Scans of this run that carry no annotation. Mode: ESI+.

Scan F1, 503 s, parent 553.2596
553.2572 ... 0.768
551.6316 ... 0.323
550.6277 ... 1.000
363.1785 ... 0.051
209.0811 ... 0.057

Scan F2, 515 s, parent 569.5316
569.5330 ... 1.000
566.6233 ... 0.078
552.5249 ... 0.099
551.5180 ... 0.080
331.3051 ... 0.057
317.2515 ... 0.108
307.1552 ... 0.053
295.2798 ... 0.051
237.1109 ... 0.061
195.1006 ... 0.048
184.8893 ... 0.161
179.0688 ... 0.056
135.0838 ... 0.060
83.0854 ... 0.051

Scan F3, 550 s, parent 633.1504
633.1500 ... 1.000
361.0257 ... 0.029
357.0682 ... 0.092
356.0711 ... 0.032
355.0730 ... 0.084
301.0690 ... 0.027
299.0663 ... 0.025
287.0094 ... 0.040
269.0011 ... 0.035
256.1193 ... 0.025
242.8471 ... 0.026
225.0430 ... 0.030
224.0615 ... 0.037
223.0609 ... 0.042
197.0765 ... 0.022
193.0814 ... 0.026
123.0421 ... 0.043
73.0471 ... 0.032

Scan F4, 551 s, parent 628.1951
625.3812 ... 0.138
371.1018 ... 0.148
359.0281 ... 0.143
357.0684 ... 0.154
356.0695 ... 0.287
355.0710 ... 1.000
341.0200 ... 0.124
299.0618 ... 0.338
286.0089 ... 0.096
285.0121 ... 0.267
281.0489 ... 0.176
266.9961 ... 0.257
225.0403 ... 0.173
223.0639 ... 0.319
209.0793 ... 0.162
207.0323 ... 0.121
181.0851 ... 0.098
73.0457 ... 0.112

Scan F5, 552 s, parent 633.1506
633.1495 ... 1.000
373.1028 ... 0.075
357.0690 ... 0.094
356.0653 ... 0.066
355.0840 ... 0.056
323.1551 ... 0.039
299.0611 ... 0.073
239.0884 ... 0.037
223.0625 ... 0.067
193.0839 ... 0.038
181.0824 ... 0.053
123.0406 ... 0.104

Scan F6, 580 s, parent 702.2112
431.0851 ... 0.140
429.0888 ... 0.243
371.0969 ... 0.264
360.0251 ... 0.146
359.0324 ... 0.370
357.0661 ... 0.373
356.0686 ... 0.378
355.0702 ... 1.000
341.0195 ... 0.296
299.0620 ... 0.428
285.0045 ... 0.118
281.0477 ... 0.220
267.0046 ... 0.137
237.1084 ... 0.126
225.0442 ... 0.130
223.0631 ... 0.313
184.8889 ... 0.150
149.0451 ... 0.121

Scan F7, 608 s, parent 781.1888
781.1877 ... 1.000
372.1016 ... 0.023
361.0299 ... 0.045
360.0315 ... 0.027
357.0687 ... 0.053
356.0740 ... 0.056
355.0705 ... 0.071
343.0144 ... 0.021
341.0132 ... 0.025
300.0565 ... 0.034
299.0624 ... 0.037
287.0095 ... 0.020
285.0110 ... 0.044
283.0466 ... 0.020
281.0592 ... 0.024
268.9960 ... 0.020
223.0638 ... 0.044
123.0390 ... 0.026

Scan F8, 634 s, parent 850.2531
446.1254 ... 0.064
445.1208 ... 0.120
430.0883 ... 0.132
429.0908 ... 0.126
372.0994 ... 0.079
371.1010 ... 0.404
359.0292 ... 0.216
357.0656 ... 0.158
356.0712 ... 0.292
355.0711 ... 1.000
341.0197 ... 0.169
301.0598 ... 0.072
300.0605 ... 0.070
299.0621 ... 0.276
297.0819 ... 0.064
285.0106 ... 0.160
281.0507 ... 0.171
223.0626 ... 0.139

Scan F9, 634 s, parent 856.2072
856.2073 ... 1.000
375.0945 ... 0.033
373.0995 ... 0.055
372.0912 ... 0.033
371.1078 ... 0.042
361.0303 ... 0.055
359.0297 ... 0.046
358.0722 ... 0.085
357.0694 ... 0.146
356.0712 ... 0.198
355.0708 ... 0.132
342.0158 ... 0.037
341.0185 ... 0.039
301.0568 ... 0.055
299.0672 ... 0.067
287.0020 ... 0.030
281.0530 ... 0.056
223.0658 ... 0.073

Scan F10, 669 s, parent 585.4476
585.4504 ... 1.000
583.4105 ... 0.030
583.3466 ... 0.032
583.2934 ... 0.031
582.3709 ... 0.070
529.3828 ... 0.061
323.1494 ... 0.052
283.1130 ... 0.037
277.1021 ... 0.033
251.0895 ... 0.040
237.1102 ... 0.070
209.0751 ... 0.043
197.0801 ... 0.033
163.0800 ... 0.042
137.0573 ... 0.047
123.0412 ... 0.068
107.9682 ... 0.047
64.9807 ... 0.030

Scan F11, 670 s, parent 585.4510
585.4499 ... 1.000
583.3671 ... 0.065
582.3647 ... 0.193
529.3920 ... 0.047
337.1624 ... 0.046
279.1611 ... 0.049
271.1123 ... 0.051
237.1057 ... 0.081
223.0942 ... 0.063
211.0926 ... 0.066
209.0789 ... 0.088
197.0775 ... 0.057
195.0969 ... 0.076
179.0674 ... 0.068
158.9650 ... 0.109
132.9867 ... 0.061
123.0415 ... 0.096
82.9456 ... 0.051

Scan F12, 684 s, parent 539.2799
539.2813 ... 0.154
537.3434 ... 1.000
537.2511 ... 0.181
379.1771 ... 0.061
351.1824 ... 0.087
318.7979 ... 0.058
295.1508 ... 0.057
295.1169 ... 0.082
282.2820 ... 0.151
237.1090 ... 0.123
223.0927 ... 0.087
221.1161 ... 0.064
193.0851 ... 0.105
191.0275 ... 0.086
179.0675 ... 0.077
158.9644 ... 0.077
123.0414 ... 0.066
80.9477 ... 0.080

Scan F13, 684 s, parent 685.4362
685.4362 ... 1.000
123.0414 ... 0.008

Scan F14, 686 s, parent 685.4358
685.4356 ... 1.000

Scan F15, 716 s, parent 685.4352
685.4345 ... 1.000
683.6337 ... 0.044
683.4430 ... 0.053
683.3478 ... 0.029
411.2015 ... 0.032
243.9439 ... 0.034
237.1097 ... 0.041
235.1289 ... 0.030
226.9571 ... 0.067
216.9196 ... 0.063
197.0745 ... 0.050
195.1041 ... 0.029
158.9674 ... 0.068
124.0852 ... 0.029
123.0411 ... 0.070
107.9669 ... 0.034

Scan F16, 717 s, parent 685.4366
685.4365 ... 1.000
683.6326 ... 0.036
683.4315 ... 0.075
243.9366 ... 0.034
226.9502 ... 0.092
218.9228 ... 0.037
217.0806 ... 0.073
216.9250 ... 0.096
193.0817 ... 0.037
181.0838 ... 0.083
177.0898 ... 0.035
175.9593 ... 0.031
175.0349 ... 0.043
162.9984 ... 0.062
158.9634 ... 0.115
107.9656 ... 0.030
90.9752 ... 0.039

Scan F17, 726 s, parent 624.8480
623.0328 ... 0.178
622.0292 ... 1.000
558.0173 ... 0.029
540.0054 ... 0.117
477.9908 ... 0.044
475.9950 ... 0.051
455.9952 ... 0.024
415.9699 ... 0.030
413.9744 ... 0.023
393.9663 ... 0.036
226.9522 ... 0.165
218.9227 ... 0.033
216.9241 ... 0.137
200.9542 ... 0.021
158.9660 ... 0.086
90.9773 ... 0.023

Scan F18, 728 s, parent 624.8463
623.0314 ... 0.146
622.0302 ... 1.000
558.0231 ... 0.044
540.0104 ... 0.096
477.9883 ... 0.050
475.9927 ... 0.026
455.9866 ... 0.035
331.9532 ... 0.026
226.9514 ... 0.202
218.9194 ... 0.034
216.9212 ... 0.149
158.9642 ... 0.092
90.9762 ... 0.047

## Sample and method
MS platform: maXis
Sample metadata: run type: blank; method: C18 positive ESI maXis
Dataset: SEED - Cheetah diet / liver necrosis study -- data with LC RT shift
